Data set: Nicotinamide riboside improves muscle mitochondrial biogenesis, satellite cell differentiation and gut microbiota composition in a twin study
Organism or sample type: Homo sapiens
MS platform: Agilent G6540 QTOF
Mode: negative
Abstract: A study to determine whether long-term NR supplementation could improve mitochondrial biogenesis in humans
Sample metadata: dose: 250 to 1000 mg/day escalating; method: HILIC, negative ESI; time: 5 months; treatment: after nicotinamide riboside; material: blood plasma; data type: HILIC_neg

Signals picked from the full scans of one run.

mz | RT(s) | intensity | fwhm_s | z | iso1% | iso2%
1098.803 | 281 | 8.9e2 | 8 | - | - | -
1030.817 | 282 | 1.2e3 | 8 | - | - | -
962.828 | 282 | 1.2e3 | 9 | - | - | -
826.856 | 282 | 9.7e2 | 12 | - | - | -
316.988 | 283 | 8.9e2 | 10 | - | - | -
508.994 | 283 | 8.6e2 | 6 | - | - | -
544.993 | 283 | 8.5e2 | 6 | - | - | -
429.000 | 283 | 8.3e2 | 4 | - | - | -
582.995 | 283 | 8.2e2 | 32 | - | - | -
264.991 | 284 | 1.1e3 | 7 | - | - | -
394.986 | 284 | 9.8e2 | 9 | - | - | -
496.995 | 285 | 9.6e2 | 7 | - | - | -
535.001 | 285 | 9.1e2 | 9 | - | - | -
298.994 | 285 | 8.3e2 | 14 | - | - | -
322.993 | 287 | 9.5e2 | 12 | - | - | -
578.868 | 287 | 9.5e2 | 10 | - | - | -
455.002 | 287 | 8.4e2 | 5 | - | - | -
350.991 | 287 | 1.0e3 | 10 | - | - | -
503.001 | 287 | 1.0e3 | 12 | - | - | -
280.986 | 287 | 8.7e2 | 10 | - | - | -
476.989 | 287 | 8.4e2 | 5 | - | - | -
358.992 | 288 | 9.0e2 | 5 | - | - | -
552.997 | 288 | 8.9e2 | 13 | - | - | -
565.001 | 288 | 8.4e2 | 8 | - | - | -
712.995 | 288 | 8.7e2 | 5 | - | - | -
458.989 | 288 | 8.7e2 | 6 | - | - | -
532.998 | 288 | 8.4e2 | 9 | - | - | -
376.990 | 289 | 1.0e3 | 11 | - | - | -
344.985 | 289 | 9.3e2 | 9 | - | - | -
487.001 | 289 | 8.2e2 | 12 | - | - | -
453.000 | 290 | 1.0e3 | 14 | - | - | -
458.997 | 290 | 1.0e3 | 7 | - | - | -
384.992 | 290 | 9.1e2 | 19 | - | - | -
520.994 | 290 | 8.4e2 | 15 | - | - | -
438.995 | 291 | 9.0e2 | 11 | - | - | -
590.994 | 291 | 8.7e2 | 14 | - | - | -
394.983 | 291 | 1.1e3 | 4 | - | - | -
606.994 | 291 | 8.7e2 | 15 | - | - | -
134.865 | 292 | 9.8e2 | 6 | - | - | -
403.001 | 293 | 9.6e2 | 6 | - | - | -
424.989 | 293 | 8.6e2 | 12 | - | - | -
250.994 | 294 | 1.0e3 | 14 | - | - | -
396.994 | 294 | 9.7e2 | 10 | - | - | -
605.000 | 294 | 9.2e2 | 17 | - | - | -
426.989 | 294 | 8.9e2 | 12 | - | - | -
256.987 | 295 | 9.6e2 | 34 | - | - | -
480.997 | 295 | 8.2e2 | 7 | - | - | -
302.995 | 296 | 1.0e3 | 7 | - | - | -
454.996 | 296 | 8.8e2 | 13 | - | - | -
568.995 | 296 | 8.8e2 | 14 | - | - | -
332.998 | 296 | 8.4e2 | 21 | - | - | -
400.995 | 296 | 1.3e3 | 11 | - | - | -
324.985 | 296 | 1.2e3 | 5 | - | - | -
514.994 | 296 | 1.1e3 | 10 | - | - | -
560.999 | 296 | 9.0e2 | 23 | - | - | -
488.994 | 297 | 1.0e3 | 45 | - | - | -
1033.996 | 298 | 1.1e3 | 4 | - | - | -
704.999 | 298 | 9.5e2 | 28 | - | - | -
688.998 | 298 | 8.6e2 | 17 | - | - | -
604.993 | 298 | 8.2e2 | 3 | - | - | -
446.989 | 298 | 1.1e3 | 4 | - | - | -
572.996 | 298 | 9.1e2 | 37 | - | - | -
432.998 | 298 | 8.8e2 | 9 | - | - | -
394.982 | 299 | 1.2e3 | 8 | - | - | -
600.999 | 299 | 9.5e2 | 24 | - | - | -
336.989 | 299 | 8.6e2 | 13 | - | - | -
629.002 | 299 | 8.6e2 | 7 | - | - | -
450.995 | 299 | 1.2e3 | 10 | - | - | -
280.986 | 299 | 9.7e2 | 11 | - | - | -
486.993 | 299 | 8.8e2 | 13 | - | - | -
574.998 | 299 | 8.3e2 | 10 | - | - | -
270.045 | 299 | 8.2e2 | 2 | - | - | -
360.991 | 300 | 9.8e2 | 21 | - | - | -
600.990 | 300 | 9.6e2 | 5 | - | - | -
612.991 | 300 | 9.4e2 | 7 | - | - | -
502.996 | 300 | 9.4e2 | 8 | - | - | -
512.998 | 300 | 8.8e2 | 16 | - | - | -
546.995 | 300 | 8.4e2 | 6 | - | - | -
392.993 | 300 | 8.2e2 | 6 | - | - | -
517.003 | 300 | 8.2e2 | 10 | - | - | -
268.986 | 301 | 1.2e3 | 22 | - | - | -
508.994 | 301 | 1.1e3 | 13 | - | - | -
206.103 | 301 | 1.0e3 | 3 | - | - | -
455.003 | 301 | 1.0e3 | 7 | - | - | -
494.987 | 301 | 1.0e3 | 23 | - | - | -
420.997 | 301 | 9.8e2 | 21 | - | - | -
482.995 | 301 | 9.5e2 | 15 | - | - | -
729.007 | 301 | 9.4e2 | 20 | - | - | -
318.992 | 301 | 9.3e2 | 6 | - | - | -
631.005 | 301 | 9.0e2 | 12 | - | - | -
322.991 | 301 | 8.7e2 | 4 | - | - | -
456.995 | 301 | 8.7e2 | 21 | - | - | -
660.997 | 301 | 8.3e2 | 15 | - | - | -
300.993 | 301 | 1.2e3 | 23 | - | - | -
350.992 | 301 | 1.2e3 | 15 | - | - | -
620.998 | 301 | 1.1e3 | 17 | - | - | -
334.994 | 301 | 1.1e3 | 17 | - | - | -
368.993 | 301 | 1.0e3 | 18 | - | - | -
490.993 | 301 | 9.9e2 | 24 | - | - | -
544.994 | 301 | 9.8e2 | 12 | - | - | -
552.999 | 301 | 9.7e2 | 8 | - | - | -
436.995 | 301 | 9.6e2 | 18 | - | - | -
551.003 | 301 | 9.0e2 | 9 | - | - | -
424.993 | 301 | 9.0e2 | 10 | - | - | -
242.989 | 301 | 8.9e2 | 14 | - | - | -
719.007 | 301 | 8.6e2 | 16 | - | - | -
330.986 | 301 | 8.6e2 | 7 | - | - | -
532.996 | 301 | 8.6e2 | 7 | - | - | -
423.004 | 301 | 8.5e2 | 7 | - | - | -
637.007 | 301 | 8.4e2 | 7 | - | - | -
422.999 | 302 | 1.3e3 | 21 | - | - | -
613.001 | 302 | 1.0e3 | 29 | - | - | -
444.997 | 302 | 9.5e2 | 6 | - | - | -
619.001 | 302 | 9.4e2 | 15 | - | - | -
458.990 | 302 | 9.3e2 | 15 | - | - | -
306.920 | 302 | 8.4e2 | 15 | - | - | -
685.004 | 302 | 8.3e2 | 14 | - | - | -
602.994 | 302 | 8.3e2 | 11 | - | - | -
558.989 | 302 | 8.2e2 | 6 | - | - | -
356.996 | 302 | 1.2e3 | 20 | - | - | -
316.948 | 302 | 1.2e3 | 17 | - | - | -
388.999 | 302 | 1.1e3 | 6 | - | - | -
564.997 | 302 | 9.8e2 | 21 | - | - | -
547.005 | 302 | 8.8e2 | 6 | - | - | -
272.998 | 302 | 8.7e2 | 5 | - | - | -
444.993 | 302 | 8.4e2 | 6 | - | - | -
497.002 | 302 | 8.2e2 | 10 | - | - | -
721.002 | 302 | 8.2e2 | 19 | - | - | -
306.997 | 303 | 1.3e3 | 16 | - | - | -
314.992 | 303 | 1.0e3 | 20 | - | - | -
464.998 | 303 | 9.2e2 | 24 | - | - | -
438.999 | 303 | 9.1e2 | 4 | - | - | -
518.992 | 303 | 8.7e2 | 21 | - | - | -
521.000 | 303 | 8.2e2 | 10 | - | - | -
320.996 | 304 | 9.9e2 | 29 | - | - | -
687.002 | 304 | 8.2e2 | 6 | - | - | -
537.001 | 304 | 9.6e2 | 8 | - | - | -
617.000 | 304 | 8.8e2 | 26 | - | - | -
218.989 | 305 | 1.2e3 | 27 | - | - | -
440.997 | 305 | 1.1e3 | 21 | - | - | -
549.000 | 305 | 9.0e2 | 21 | - | - | -
540.992 | 305 | 8.8e2 | 33 | - | - | -
480.997 | 305 | 8.6e2 | 8 | - | - | -
302.990 | 305 | 8.6e2 | 9 | - | - | -
406.994 | 306 | 1.1e3 | 20 | - | - | -
511.002 | 306 | 8.6e2 | 15 | - | - | -
526.992 | 306 | 9.6e2 | 9 | - | - | -
396.997 | 306 | 8.8e2 | 4 | - | - | -
294.983 | 307 | 1.1e3 | 6 | - | - | -
102.956 | 307 | 9.3e2 | 15 | - | - | -
470.998 | 307 | 9.1e2 | 23 | - | - | -
250.990 | 307 | 8.6e2 | 4 | - | - | -
630.992 | 307 | 8.4e2 | 7 | - | - | -
472.999 | 307 | 9.8e2 | 14 | - | - | -
408.999 | 307 | 9.5e2 | 6 | - | - | -
584.999 | 308 | 8.9e2 | 35 | - | - | -
517.001 | 309 | 9.5e2 | 6 | - | - | -
392.994 | 309 | 1.0e3 | 6 | - | - | -
637.010 | 309 | 9.1e2 | 5 | - | - | -
400.994 | 309 | 9.0e2 | 10 | - | - | -
398.996 | 309 | 8.9e2 | 22 | - | - | -
412.997 | 310 | 9.9e2 | 15 | - | - | -
444.985 | 310 | 9.1e2 | 6 | - | - | -
334.999 | 310 | 9.3e2 | 4 | - | - | -
687.006 | 310 | 8.9e2 | 6 | - | - | -
586.999 | 310 | 8.4e2 | 19 | - | - | -
312.987 | 310 | 8.4e2 | 13 | - | - | -
846.998 | 310 | 8.4e2 | 23 | - | - | -
341.002 | 311 | 1.2e3 | 11 | - | - | -
218.989 | 311 | 1.1e3 | 25 | - | - | -
438.992 | 311 | 1.1e3 | 15 | - | - | -
743.009 | 311 | 9.1e2 | 7 | - | - | -
502.999 | 311 | 8.8e2 | 6 | - | - | -
579.007 | 311 | 8.5e2 | 7 | - | - | -
304.994 | 311 | 8.3e2 | 9 | - | - | -
418.994 | 312 | 1.1e3 | 32 | - | - | -
534.999 | 312 | 1.0e3 | 37 | - | - | -
458.989 | 312 | 9.1e2 | 9 | - | - | -
230.987 | 312 | 1.3e3 | 34 | - | - | -
372.998 | 312 | 9.1e2 | 10 | - | - | -
449.000 | 312 | 8.2e2 | 17 | - | - | -
588.998 | 313 | 8.5e2 | 6 | - | - | -
204.992 | 313 | 8.3e2 | 6 | - | - | -
505.002 | 313 | 1.1e3 | 19 | - | - | -
296.996 | 313 | 9.5e2 | 37 | - | - | -
508.991 | 313 | 9.3e2 | 21 | - | - | -
371.002 | 313 | 9.0e2 | 11 | - | - | -
420.995 | 313 | 8.5e2 | 8 | - | - | -
318.990 | 314 | 1.1e3 | 4 | - | - | -
512.997 | 314 | 1.0e3 | 23 | - | - | -
354.990 | 314 | 9.0e2 | 13 | - | - | -
430.996 | 314 | 9.0e2 | 28 | - | - | -
484.999 | 314 | 8.9e2 | 5 | - | - | -
629.004 | 314 | 8.7e2 | 33 | - | - | -
640.996 | 314 | 8.4e2 | 7 | - | - | -
376.987 | 315 | 1.2e3 | 6 | - | - | -
605.000 | 315 | 1.1e3 | 50 | - | - | -
382.998 | 315 | 1.1e3 | 29 | - | - | -
487.001 | 315 | 1.0e3 | 26 | - | - | -
540.999 | 315 | 9.7e2 | 6 | - | - | -
